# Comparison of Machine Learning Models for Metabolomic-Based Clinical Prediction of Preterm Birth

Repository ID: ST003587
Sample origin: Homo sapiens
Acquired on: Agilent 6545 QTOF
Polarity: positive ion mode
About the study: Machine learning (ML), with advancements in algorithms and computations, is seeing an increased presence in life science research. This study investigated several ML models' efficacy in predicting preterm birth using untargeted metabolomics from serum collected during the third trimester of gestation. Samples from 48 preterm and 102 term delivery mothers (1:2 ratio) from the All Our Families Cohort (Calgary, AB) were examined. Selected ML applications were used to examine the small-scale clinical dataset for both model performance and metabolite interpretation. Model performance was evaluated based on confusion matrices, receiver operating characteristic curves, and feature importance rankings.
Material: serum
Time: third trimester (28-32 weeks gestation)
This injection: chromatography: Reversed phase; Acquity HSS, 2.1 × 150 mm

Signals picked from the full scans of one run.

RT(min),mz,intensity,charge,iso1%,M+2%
13.11,639.455,5.6e2,-,-,-
13.11,579.359,5.4e2,-,-,-
13.11,613.441,4.9e2,-,-,-
13.12,557.378,1.5e3,1,32,-
13.12,589.442,1.3e3,1,37,-
13.12,140.068,8.4e2,-,-,-
13.12,543.400,6.6e2,-,-,-
13.12,539.368,5.9e2,-,-,-
13.12,216.923,5.5e2,-,-,-
13.12,607.391,3.4e3,1,29,-
13.12,463.375,8.7e2,-,-,-
13.12,281.247,5.5e2,-,-,-
13.13,425.359,7.9e2,-,-,-
13.13,266.172,4.9e2,-,-,-
13.14,558.471,1.1e3,1,31,-
13.14,339.182,1.1e3,-,-,-
13.15,380.208,3.4e3,1,21,40
13.18,517.385,9.1e2,-,-,-
13.18,107.966,6.1e2,-,-,-
13.24,708.510,4.8e2,-,-,-
13.29,460.269,6.1e2,-,-,-
13.38,517.385,5.1e2,-,-,-
13.40,563.427,1.5e3,1,37,-
13.45,471.342,4.8e2,-,-,-
13.50,517.385,4.9e2,-,-,-
13.52,684.201,5.1e2,-,-,-
13.55,515.369,6.4e2,-,-,-
13.82,103.955,1.4e3,-,-,-
13.82,494.565,5.7e2,-,-,-
13.86,365.135,9.0e2,-,-,-
13.88,146.980,2.2e3,-,-,-
13.91,122.097,5.0e2,-,-,-
13.97,124.087,1.0e3,-,-,-
13.97,286.906,5.9e2,-,-,-
13.98,243.884,1.8e3,-,-,-
13.99,105.953,6.2e2,-,-,-
13.99,523.599,4.9e2,-,-,-
14.02,522.596,1.3e3,-,-,-
14.06,639.455,5.2e2,-,-,-
14.07,640.549,1.1e3,1,47,-
